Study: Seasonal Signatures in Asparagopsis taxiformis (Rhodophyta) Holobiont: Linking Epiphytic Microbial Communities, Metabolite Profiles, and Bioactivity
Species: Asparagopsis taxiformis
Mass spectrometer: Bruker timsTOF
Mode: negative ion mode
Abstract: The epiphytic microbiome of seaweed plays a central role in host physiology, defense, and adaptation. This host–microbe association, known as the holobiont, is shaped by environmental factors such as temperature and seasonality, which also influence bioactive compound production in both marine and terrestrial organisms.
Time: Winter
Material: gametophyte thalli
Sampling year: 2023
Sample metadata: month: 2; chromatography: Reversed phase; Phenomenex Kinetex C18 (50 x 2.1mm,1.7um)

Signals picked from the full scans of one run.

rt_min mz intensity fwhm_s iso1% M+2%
4.04 306.898 1.5e3 28 - -
4.09 350.870 1.2e3 15 - -
4.12 120.910 1.6e3 23 - -
4.17 244.906 1.5e3 14 - -
4.21 394.851 2.8e3 187 - -
4.24 138.020 1.5e3 10 - -
4.24 310.878 1.2e3 10 - -
4.26 270.943 1.2e3 8 - -
4.28 238.826 1.6e3 7 - -
4.28 116.893 1.4e3 6 - -
4.38 251.130 2.2e3 8 - -
4.38 276.938 1.5e3 7 - -
4.39 500.815 1.7e3 54 - -
4.43 204.971 1.1e3 10 - -
4.45 534.587 2.3e3 9 - -
4.45 532.589 2.0e3 9 - -
4.45 434.844 1.9e3 98 - -
4.46 270.943 1.2e3 6 - -
4.50 255.233 1.8e3 144 - -
4.51 306.898 1.1e3 8 - -
4.60 116.893 2.4e3 15 - -
4.63 286.771 2.8e3 16 - -
4.63 114.896 1.9e3 14 - -
4.65 280.778 3.4e3 14 - -
4.67 368.844 2.8e3 7 - -
4.67 370.843 1.5e3 5 - -
4.77 255.234 1.4e3 7 - -
4.82 162.901 1.7e3 77 - -
4.86 138.875 1.3e3 20 - -
4.88 164.899 1.8e3 121 - -
4.88 250.754 1.3e3 13 - -
4.94 114.896 1.7e3 16 - -
4.94 416.842 1.3e3 20 - -
4.96 332.719 2.5e3 23 - -
5.00 144.965 1.6e3 53 - -
5.00 312.823 1.4e3 25 - -
5.02 290.848 1.4e3 11 - -
5.02 330.840 1.4e3 13 - -
5.06 516.856 2.2e3 19 - -
5.06 169.124 1.6e3 6 - -
